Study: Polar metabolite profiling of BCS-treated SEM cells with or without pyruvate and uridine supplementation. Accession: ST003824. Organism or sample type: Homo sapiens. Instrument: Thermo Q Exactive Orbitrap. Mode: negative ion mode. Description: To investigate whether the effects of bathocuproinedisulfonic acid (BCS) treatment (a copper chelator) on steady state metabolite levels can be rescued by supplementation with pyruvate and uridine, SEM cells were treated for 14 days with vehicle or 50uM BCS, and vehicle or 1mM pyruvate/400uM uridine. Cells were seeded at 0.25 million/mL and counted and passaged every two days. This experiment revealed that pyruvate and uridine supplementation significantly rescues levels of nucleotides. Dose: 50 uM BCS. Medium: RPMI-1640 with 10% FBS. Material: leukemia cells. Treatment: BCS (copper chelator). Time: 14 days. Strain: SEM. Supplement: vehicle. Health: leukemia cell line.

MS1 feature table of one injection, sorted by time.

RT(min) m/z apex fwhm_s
11.06 735.982 8.3e5 12
11.06 135.037 2.1e5 15
11.06 332.062 1.8e5 15
11.06 279.051 1.8e5 18
11.06 310.988 1.6e5 23
11.06 367.486 1.2e5 6
11.06 198.060 1.1e5 17
11.06 423.254 9.6e4 10
11.06 517.473 8.6e4 9
11.06 751.965 8.3e4 12
11.06 269.248 7.7e4 8
11.06 130.023 7.4e4 73
11.06 422.786 5.5e4 16
11.07 457.995 1.2e5 13
11.07 281.463 8.5e4 6
11.08 566.051 3.7e5 11
11.08 135.071 2.6e5 14
11.08 392.903 1.9e5 13
11.08 563.935 1.5e5 8
11.08 757.968 1.1e5 20
11.08 573.964 8.6e4 12
11.08 138.986 8.4e4 11
11.08 228.984 7.8e4 6
11.10 426.021 1.1e6 15
11.10 517.972 5.8e4 9
11.11 545.967 3.0e5 12
11.11 264.474 3.0e5 13
11.11 134.047 3.0e5 17
11.11 90.971 1.1e5 24
11.11 625.935 1.1e5 9
11.11 158.925 9.9e4 15
11.11 282.020 9.8e4 11
11.11 744.085 9.0e4 11
11.11 168.984 5.9e4 6
11.13 379.032 4.6e5 24
11.13 625.942 1.2e5 18
11.13 506.050 5.6e4 14
11.13 132.030 8.4e5 5
11.13 368.008 2.4e5 11
11.13 587.979 2.4e5 11
11.13 346.056 6.9e4 23
11.13 509.949 5.9e4 5
11.13 167.038 5.8e4 9
11.13 528.458 5.5e4 9
11.13 428.027 5.4e4 9
11.15 549.938 6.4e4 12
11.16 112.988 3.0e5 6
11.16 516.973 2.1e5 10
11.16 127.040 6.0e4 70
11.16 543.936 5.8e4 9
11.18 402.995 6.9e5 12
11.18 197.977 2.2e5 23
11.18 213.007 1.7e5 12
11.18 289.115 1.1e5 8
11.18 261.966 1.1e5 12
11.18 152.035 9.8e4 72
11.18 424.054 9.6e4 23
11.18 308.978 9.1e4 11
11.18 167.005 6.6e4 5
11.18 114.056 6.0e4 6
11.18 145.087 5.6e4 8
11.20 380.064 2.0e5 12
11.21 133.033 3.8e5 5
11.21 351.038 3.5e5 26
11.21 362.041 2.1e5 18
11.21 197.999 9.3e4 9
11.21 351.497 6.9e4 5
11.21 193.008 6.6e4 43
11.23 580.025 7.0e4 11
11.23 241.012 3.8e5 9
11.23 88.988 2.3e5 14
11.23 379.067 7.9e4 8
11.23 112.012 6.0e4 18
11.23 122.033 5.9e4 21
11.26 75.009 1.1e6 14
11.26 363.037 9.8e5 18
11.26 158.009 4.7e5 11
11.26 319.044 4.3e5 17
11.26 88.040 3.1e5 12
11.26 362.050 2.9e5 12
11.26 704.003 2.8e5 12
11.26 372.003 2.3e5 11
11.26 391.044 1.2e5 8
11.26 135.071 1.1e5 12
11.26 254.989 7.1e4 28
11.26 149.045 6.7e4 34
11.26 527.065 6.6e4 20
11.26 153.990 6.3e4 11
11.26 801.982 5.6e4 8
11.28 350.041 8.1e4 23
11.28 373.061 5.0e5 8
11.28 114.019 2.8e5 12
11.28 197.018 1.6e5 14
11.28 157.025 1.6e5 11
11.28 154.012 1.6e5 11
11.28 351.080 1.3e5 9
11.28 176.033 1.3e5 9
11.28 417.055 8.5e4 7
11.28 133.027 8.3e4 9
11.28 198.003 7.8e4 11
11.28 177.092 7.6e4 58
11.28 200.174 6.9e4 44
11.28 174.017 6.6e4 12
11.28 155.108 6.1e4 6
11.28 395.027 5.9e4 13
11.28 96.009 5.4e4 72
11.31 391.032 8.0e5 24
11.31 425.037 5.5e5 26
11.31 112.988 3.1e5 9
11.31 405.041 2.5e5 11
11.31 424.040 1.8e5 14
11.31 353.009 1.2e5 12
11.31 333.055 1.2e5 9
11.31 134.988 1.2e5 8
11.31 259.022 8.9e4 11
11.31 168.984 8.2e4 14
11.31 294.995 7.8e4 11
11.31 352.041 6.4e4 24
11.31 167.038 5.8e4 8
11.33 390.036 1.9e5 25
11.33 197.912 1.1e5 32
11.33 404.028 9.4e4 12
11.33 388.966 8.4e4 26
11.33 220.147 6.1e4 7
11.33 113.035 6.0e4 14
11.36 87.009 3.5e5 17
11.36 367.063 8.9e4 12
11.36 131.071 6.1e4 75
11.36 103.004 6.1e4 58
11.36 99.045 5.4e4 84
11.38 408.059 1.2e5 40
11.38 136.033 1.1e6 14
11.38 99.009 5.2e5 58
11.38 112.988 3.0e5 8
11.38 197.973 9.1e4 14
11.38 206.030 9.1e4 14
11.38 198.063 7.5e4 15
11.38 103.040 6.5e4 63
11.41 362.997 9.0e4 9
11.41 286.076 5.5e4 11
11.43 303.083 1.3e6 8
11.43 75.009 8.3e5 14
11.43 154.975 3.1e5 11
11.43 468.066 1.3e5 11
11.43 341.073 9.7e4 14
11.43 365.036 6.3e4 20
11.43 334.010 5.4e4 5
11.45 285.073 3.9e5 10
11.45 460.900 1.1e5 8
11.46 118.998 1.1e6 11
11.46 248.973 3.4e5 112
11.46 335.006 2.2e5 10
11.46 578.960 1.4e5 19
11.46 198.059 1.2e5 9
11.46 245.030 1.0e5 10
11.46 154.003 7.4e4 14
11.46 295.030 6.6e4 6
11.46 235.046 6.4e4 12
11.46 303.017 5.8e4 9
11.49 143.108 8.9e5 63
11.49 149.009 2.5e5 15
11.49 184.986 1.0e5 17
11.51 129.019 1.1e6 18
11.51 115.076 6.8e5 15
11.51 197.977 3.2e5 21
11.51 402.011 2.2e5 12
11.51 335.042 1.5e5 12
11.51 197.999 1.1e5 11
11.51 239.003 1.0e5 17
11.51 93.019 8.4e4 63
11.51 153.990 7.8e4 11
11.56 426.069 3.3e5 22
11.56 123.999 1.2e6 23
11.56 197.974 1.2e5 11
11.56 425.073 9.3e4 22
11.56 161.036 8.1e4 55
11.56 135.036 7.9e4 8
11.56 159.066 7.8e4 73
11.56 257.030 7.8e4 12
11.56 134.047 5.5e4 8
11.58 381.981 5.8e4 15
11.59 367.052 3.1e5 20
11.59 168.981 1.8e5 11
11.59 257.981 1.3e5 3
11.59 175.017 7.3e4 9
11.59 426.937 7.0e4 11
11.61 126.020 7.9e4 18
11.61 78.959 7.5e4 6
11.61 321.055 6.2e4 5
11.61 141.092 5.9e4 72
11.64 123.999 1.1e6 9
11.64 129.019 1.0e6 11
11.64 75.009 6.6e5 262
11.64 197.978 3.3e5 32
11.64 112.988 2.6e5 5
11.64 172.958 1.7e5 32
11.64 385.062 1.2e5 13
11.64 109.041 7.7e4 70
11.64 154.003 7.1e4 9
11.64 277.056 6.8e4 23
